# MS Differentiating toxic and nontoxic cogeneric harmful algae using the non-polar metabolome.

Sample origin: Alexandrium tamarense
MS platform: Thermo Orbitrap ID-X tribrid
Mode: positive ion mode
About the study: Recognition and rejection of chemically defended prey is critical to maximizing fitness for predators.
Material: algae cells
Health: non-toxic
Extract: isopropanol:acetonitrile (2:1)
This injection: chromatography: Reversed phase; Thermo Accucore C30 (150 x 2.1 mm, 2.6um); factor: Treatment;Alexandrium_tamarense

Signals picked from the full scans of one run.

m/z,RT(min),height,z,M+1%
905.641,6.39,6.1e5,1,40
883.585,6.40,2.6e6,1,69
948.708,6.40,1.2e6,1,72
962.724,6.40,7.7e5,1,80
966.572,6.41,2.0e6,-,-
866.630,6.41,8.6e5,1,60
989.561,6.42,2.3e6,1,64
907.522,6.42,1.1e6,1,70
1092.738,6.42,1.1e6,1,64
892.745,6.42,6.7e5,1,65
1070.823,6.42,6.0e5,1,77
1057.686,6.42,5.2e5,1,43
1071.701,6.42,4.7e5,1,40
911.745,6.42,3.2e5,1,70
1874.094,6.42,3.0e5,1,140
506.530,6.43,5.7e5,1,31
952.703,6.43,5.2e5,1,88
1006.749,6.43,3.5e5,1,79
675.604,6.44,5.3e5,1,42
832.241,6.45,1.1e6,1,72
802.740,6.45,3.8e5,1,49
697.586,6.45,3.2e5,1,49
1160.003,6.46,2.0e6,1,80
701.619,6.46,2.0e6,1,45
723.601,6.46,1.5e6,1,47
413.266,6.46,1.0e6,-,-
854.630,6.46,9.6e5,1,66
788.724,6.46,8.7e5,1,64
800.604,6.46,7.4e5,-,-
1094.753,6.46,6.0e5,1,73
746.677,6.46,5.5e5,1,49
1280.882,6.46,5.3e5,1,74
904.703,6.46,3.8e5,-,-
872.698,6.46,3.5e5,1,54
1380.913,6.46,3.3e5,1,96
591.496,6.47,2.5e6,1,39
960.786,6.47,7.7e5,1,63
974.802,6.47,4.5e5,1,59
659.484,6.47,3.7e5,1,43
1142.953,6.47,3.1e5,1,82
586.541,6.48,1.4e6,1,36
436.342,6.48,1.2e6,-,-
890.708,6.48,7.3e5,1,57
1066.755,6.48,7.0e5,1,85
1147.908,6.48,6.5e5,1,97
1474.952,6.48,4.1e5,1,93
551.503,6.48,3.8e5,1,42
1186.018,6.48,2.2e6,1,75
899.818,6.48,4.6e5,1,54
414.270,6.48,3.3e5,-,-
1212.034,6.49,1.7e6,1,81
986.802,6.49,9.6e5,1,62
916.724,6.49,7.5e5,1,60
922.714,6.49,7.4e5,1,60
577.519,6.49,6.2e5,1,41
849.662,6.49,5.6e5,1,70
685.499,6.49,3.7e5,1,44
554.598,6.49,3.5e5,1,54
743.559,6.50,1.6e6,1,58
1000.817,6.50,6.0e5,1,62
766.635,6.50,4.7e5,1,60
531.522,6.50,3.7e5,1,39
535.556,6.51,8.2e5,1,50
636.677,6.51,3.7e5,1,66
693.564,6.52,3.3e5,1,56
622.661,6.53,7.1e5,1,41
638.572,6.53,3.4e5,1,43
896.649,6.53,3.2e5,1,53
903.563,6.53,3.1e5,1,37
1304.882,6.53,3.1e5,1,108
895.621,6.54,1.9e6,1,73
764.619,6.54,8.8e5,1,66
856.703,6.54,7.3e5,1,60
848.719,6.54,7.2e5,1,50
861.658,6.54,5.5e5,1,62
902.687,6.54,3.8e5,1,71
791.790,6.55,1.4e6,1,60
918.698,6.55,8.7e5,1,58
1355.805,6.55,4.4e5,1,62
662.572,6.55,3.4e5,1,51
1144.769,6.56,4.1e5,1,75
1004.734,6.57,3.6e5,1,86
868.645,6.58,1.5e6,1,63
479.392,6.58,1.0e6,-,-
826.713,6.58,8.2e5,1,48
1121.726,6.58,7.2e5,1,64
879.600,6.58,6.7e5,-,-
1748.211,6.58,4.4e5,1,127
936.708,6.58,4.1e5,1,81
923.694,6.58,3.9e5,1,36
1743.256,6.58,3.8e5,1,73
964.739,6.59,3.0e6,1,74
892.645,6.59,1.8e6,1,70
907.656,6.59,1.6e6,1,40
1142.787,6.59,8.4e5,1,81
901.574,6.59,6.2e5,1,67
852.671,6.59,5.7e5,1,51
765.578,6.59,4.0e5,1,24
1016.740,6.60,6.6e5,1,69
1034.803,6.60,3.3e5,1,78
1000.818,6.60,2.2e6,1,67
492.405,6.60,1.7e6,-,-
804.614,6.60,1.4e6,1,62
921.679,6.60,8.0e5,1,61
944.755,6.60,7.1e5,1,60
1090.755,6.60,4.4e5,1,79
437.346,6.60,3.9e5,-,-
911.674,6.60,3.7e5,-,-
916.724,6.61,2.9e6,1,55
748.567,6.61,1.1e6,1,49
857.649,6.61,5.4e5,-,-
753.522,6.61,3.1e5,1,40
928.760,6.63,9.6e5,1,66
568.530,6.63,7.2e5,1,34
638.608,6.63,6.4e5,1,44
1197.931,6.63,5.2e5,1,35
573.486,6.63,3.6e5,1,37
596.561,6.63,3.4e5,1,51
971.695,6.64,1.4e6,1,61
551.504,6.64,8.7e5,1,37
994.771,6.65,1.6e6,1,75
1386.848,6.65,1.3e6,1,78
1369.821,6.65,1.3e6,1,90
1076.849,6.65,6.1e5,1,64
1147.909,6.65,4.1e5,1,94
1022.802,6.65,3.5e5,1,90
992.755,6.66,1.3e6,1,76
798.640,6.66,1.2e6,1,66
1142.953,6.66,1.0e6,1,78
886.713,6.66,1.0e6,1,52
1062.833,6.66,8.9e5,1,85
1250.917,6.66,7.8e5,1,87
688.609,6.66,6.4e5,1,34
854.687,6.66,6.2e5,1,74
1200.901,6.66,5.5e5,1,87
1196.927,6.66,5.4e5,-,-
1168.802,6.66,5.3e5,1,94
967.616,6.66,4.3e5,1,74
903.563,6.66,4.2e5,1,78
1258.329,6.66,3.9e5,-,-
804.693,6.66,3.8e5,1,67
1403.874,6.66,3.5e5,2,106
822.682,6.66,3.4e5,1,40
862.656,6.66,3.1e5,1,57
808.095,6.66,3.1e5,-,-
1582.138,6.67,2.6e6,1,97
1099.709,6.67,2.3e6,1,65
878.687,6.67,1.6e6,1,59
972.729,6.67,8.0e5,1,59
1092.771,6.67,7.8e5,1,62
1659.155,6.67,6.3e5,1,69
618.525,6.67,5.3e5,-,-
898.713,6.67,4.6e5,1,73
818.630,6.67,4.5e5,1,65
951.748,6.67,3.9e5,-,-
946.713,6.67,3.7e5,1,68
1054.721,6.67,3.5e5,1,75
933.737,6.67,3.3e5,-,-
1164.832,6.67,3.3e5,1,57
904.703,6.68,2.0e6,1,73
862.713,6.68,1.2e6,1,53
956.734,6.68,1.1e6,1,77
1121.691,6.68,7.7e5,1,75
1144.802,6.68,7.1e5,1,105
1659.656,6.68,5.0e5,1,60
970.770,6.68,3.9e5,1,51
942.739,6.68,3.7e5,-,-
1001.763,6.68,3.7e5,-,-
1098.756,6.68,3.4e5,-,-
1120.769,6.69,1.3e6,1,72
974.781,6.69,7.7e5,1,70
1097.751,6.69,5.2e5,1,81
933.671,6.69,4.7e5,1,71
882.718,6.69,4.1e5,-,-
842.630,6.69,4.0e5,1,53
988.796,6.69,3.3e5,1,98
939.727,6.69,3.1e5,-,-
740.640,6.69,3.1e5,1,56
906.260,6.70,2.8e6,1,67
887.616,6.70,2.5e6,1,68
966.754,6.70,2.5e6,1,72
934.692,6.70,2.0e6,1,64
976.739,6.70,1.5e6,1,75
911.617,6.70,1.3e6,1,65
990.754,6.70,9.7e5,1,60
806.687,6.70,8.5e5,1,49
948.729,6.70,6.1e5,1,61
918.660,6.70,5.1e5,1,48
886.674,6.70,4.4e5,1,32
928.702,6.70,3.7e5,-,-
1122.938,6.70,3.3e5,-,-
894.661,6.71,2.3e6,1,57
954.718,6.71,6.1e5,1,60
1308.913,6.71,4.6e5,-,-
1068.771,6.71,3.5e5,1,63
908.734,6.71,3.3e5,-,-
856.645,6.71,2.1e6,1,53
806.630,6.71,9.5e5,1,68
994.722,6.71,3.1e5,-,-
974.672,6.71,3.1e5,1,84
1777.355,6.72,1.2e6,-,-
910.714,6.72,4.7e5,1,70
890.579,6.72,4.5e5,-,-
1801.352,6.72,3.8e5,-,-
747.608,6.72,3.4e5,-,-
964.801,6.72,3.2e5,-,-
910.556,6.72,3.1e5,-,-
1824.450,6.73,2.0e6,1,106
1289.865,6.73,1.8e6,1,68
782.645,6.73,1.5e6,-,-
1272.838,6.73,8.9e5,1,55
1761.403,6.73,8.2e5,1,98
1800.292,6.73,7.6e5,-,-
904.940,6.73,5.5e5,-,-
920.620,6.73,5.3e5,-,-
935.212,6.73,4.9e5,-,-
921.634,6.73,3.7e5,-,-
1192.880,6.73,3.5e5,1,88
905.928,6.73,3.3e5,-,-
593.598,6.74,2.7e6,1,40
694.719,6.74,2.1e6,1,41
680.703,6.74,1.7e6,1,57
950.802,6.74,1.5e6,-,-
783.648,6.74,1.3e6,1,20
1022.753,6.74,7.5e5,1,60
1138.834,6.74,6.8e5,1,82
1047.818,6.74,6.6e5,1,70
976.817,6.74,6.5e5,-,-
638.656,6.74,3.4e5,-,-
866.708,6.75,2.8e6,1,59
812.698,6.75,2.3e6,1,61
936.786,6.75,2.1e6,1,58
1118.787,6.75,1.9e6,1,73
892.724,6.75,1.4e6,1,75
876.672,6.75,1.2e6,1,55
962.802,6.75,9.4e5,1,76
173.448,6.75,8.8e5,-,-
1002.698,6.75,8.5e5,1,56
1006.750,6.75,4.8e5,-,-
858.719,6.75,4.1e5,-,-
1218.860,6.75,4.0e5,-,-
1382.929,6.76,2.0e6,1,94
1778.359,6.76,1.3e6,1,77
1549.059,6.76,5.8e5,-,-
1099.742,6.76,5.1e5,1,60
1752.243,6.76,3.3e5,-,-
951.805,6.77,9.3e5,1,45
1748.291,6.77,8.9e5,1,56
804.671,6.77,6.6e5,1,28
1747.288,6.77,4.7e5,-,-
1150.886,6.77,4.1e5,1,112
714.603,6.78,1.9e6,1,53
870.661,6.78,1.5e6,1,82
880.703,6.78,1.3e6,1,62
938.723,6.78,7.8e5,1,93
844.645,6.78,5.1e5,1,65
950.781,6.78,4.8e5,-,-
834.652,6.78,4.8e5,-,-
1827.372,6.78,4.7e5,1,170
924.729,6.78,4.2e5,-,-
965.763,6.78,3.2e5,-,-
964.760,6.78,3.0e5,-,-
1797.303,6.79,1.9e6,1,78
856.702,6.79,1.1e6,-,-
974.723,6.79,8.6e5,1,64
900.729,6.79,7.3e5,1,89
923.687,6.79,5.1e5,-,-
1802.259,6.79,5.0e5,1,121
1246.850,6.79,5.0e5,1,118
740.640,6.79,4.9e5,-,-
1332.913,6.79,4.7e5,1,68
835.716,6.79,4.4e5,-,-
975.748,6.79,3.3e5,-,-
1847.318,6.80,2.4e6,1,140
978.754,6.80,2.0e6,1,72
988.817,6.80,1.5e6,1,66
992.770,6.80,9.0e5,1,58
1192.932,6.80,7.5e5,1,86
940.641,6.80,6.9e5,-,-
648.462,6.80,6.2e5,-,-
878.688,6.80,4.9e5,-,-
854.687,6.80,4.5e5,1,44
1005.619,6.80,3.9e5,-,-
974.706,6.80,3.4e5,-,-
944.755,6.81,2.3e6,1,71
508.545,6.81,2.2e6,1,29
918.740,6.81,2.2e6,1,71
915.748,6.81,1.6e6,1,35
988.739,6.81,1.4e6,1,67
896.677,6.81,1.3e6,-,-
856.703,6.81,1.2e6,1,61
953.605,6.81,1.0e6,1,69
647.459,6.81,9.1e5,-,-
1028.849,6.81,8.9e5,1,68
1852.274,6.81,7.2e5,1,174
1000.796,6.81,4.2e5,-,-
680.480,6.81,4.2e5,1,50
926.781,6.81,3.8e5,1,59
991.759,6.81,3.3e5,-,-
854.745,6.82,2.6e6,1,46
858.661,6.82,2.5e6,1,62
1014.833,6.82,1.8e6,1,48
173.449,6.82,8.3e5,-,-
917.725,6.82,7.9e5,1,53
1061.834,6.82,6.0e5,1,76
913.632,6.82,5.9e5,1,75
931.741,6.82,5.6e5,-,-
1371.032,6.82,5.3e5,-,-
595.650,6.82,5.1e5,-,-
1014.776,6.82,4.5e5,-,-
1171.740,6.82,3.9e5,-,-
1561.138,6.82,3.9e5,-,-
1170.818,6.82,2.6e6,1,101
1149.758,6.82,2.5e6,1,78
847.646,6.82,2.3e6,1,59
1064.849,6.82,2.0e6,1,71
1078.865,6.82,1.6e6,1,71
917.579,6.82,7.7e5,1,53
955.700,6.82,3.5e5,-,-
950.744,6.83,2.6e6,1,50
884.734,6.83,2.4e6,1,44
930.719,6.83,2.3e6,1,70
906.719,6.83,1.5e6,1,74
392.288,6.83,1.4e6,-,-
1534.170,6.83,5.3e5,1,95
1049.726,6.83,5.3e5,-,-
891.527,6.83,5.0e5,1,76
910.750,6.83,4.7e5,-,-
1006.807,6.83,4.1e5,-,-
534.561,6.83,3.8e5,-,-
663.454,6.83,3.6e5,-,-
1012.781,6.83,3.4e5,-,-
925.733,6.83,3.3e5,-,-
619.527,6.84,2.2e6,1,41
1216.065,6.84,2.1e6,1,97
579.535,6.84,1.0e6,-,-
1211.110,6.84,7.0e5,1,101
832.703,6.84,4.6e5,-,-
716.640,6.84,3.2e5,-,-
1026.776,6.84,3.1e5,-,-
624.677,6.85,2.1e6,1,55
935.753,6.85,1.9e6,1,30
1007.289,6.85,1.8e6,2,88
638.692,6.85,1.3e6,1,54
1009.287,6.85,8.9e5,1,58
897.680,6.85,8.9e5,1,27
1486.171,6.85,8.5e5,1,81
750.559,6.85,7.9e5,1,59
764.574,6.85,7.0e5,-,-
766.635,6.85,6.0e5,1,35
976.797,6.85,4.5e5,-,-
1218.366,6.85,3.9e5,-,-
1020.823,6.85,3.7e5,-,-
1008.309,6.85,3.4e5,-,-
1021.305,6.85,3.2e5,-,-
1070.787,6.86,2.2e6,1,71
1000.760,6.86,1.6e6,1,92
872.677,6.86,1.2e6,1,65
846.661,6.86,1.0e6,1,52
908.734,6.86,9.0e5,1,83
905.606,6.86,7.0e5,1,47
940.739,6.86,6.9e5,1,80
1752.319,6.86,4.6e5,-,-
926.724,6.86,4.1e5,-,-
1122.785,6.87,1.7e6,1,82
1196.834,6.87,1.5e6,1,83
1308.913,6.87,1.3e6,1,78
1801.335,6.87,9.8e5,1,137
819.822,6.87,7.0e5,1,62
1537.189,6.87,3.8e5,-,-
1455.234,6.87,3.3e5,-,-
758.630,6.87,3.3e5,-,-
1851.350,6.88,1.6e6,1,119
990.755,6.88,1.4e6,1,78
1856.306,6.88,7.4e5,1,107
956.624,6.88,6.4e5,1,33
977.742,6.88,6.2e5,-,-
1806.290,6.88,4.2e5,1,99
900.766,6.88,3.1e5,-,-
962.707,6.89,1.6e6,-,-
946.692,6.89,1.2e6,1,54
976.739,6.89,5.4e5,-,-
1753.320,6.89,3.8e5,-,-
882.719,6.90,1.6e6,1,52
820.645,6.90,1.6e6,1,60
1749.303,6.90,1.3e6,1,138
850.713,6.90,1.1e6,1,58
1022.753,6.90,9.4e5,1,77
1647.256,6.90,7.5e5,1,113
1653.215,6.90,6.5e5,-,-
955.621,6.90,6.5e5,-,-
1754.258,6.90,6.1e5,-,-
952.796,6.90,5.6e5,1,67
1007.635,6.90,5.5e5,1,41
854.578,6.90,4.6e5,-,-
1699.288,6.90,3.6e5,-,-
984.765,6.91,1.9e6,1,70
1096.802,6.91,1.4e6,1,98
830.687,6.91,1.3e6,1,59
1755.262,6.91,1.2e6,1,57
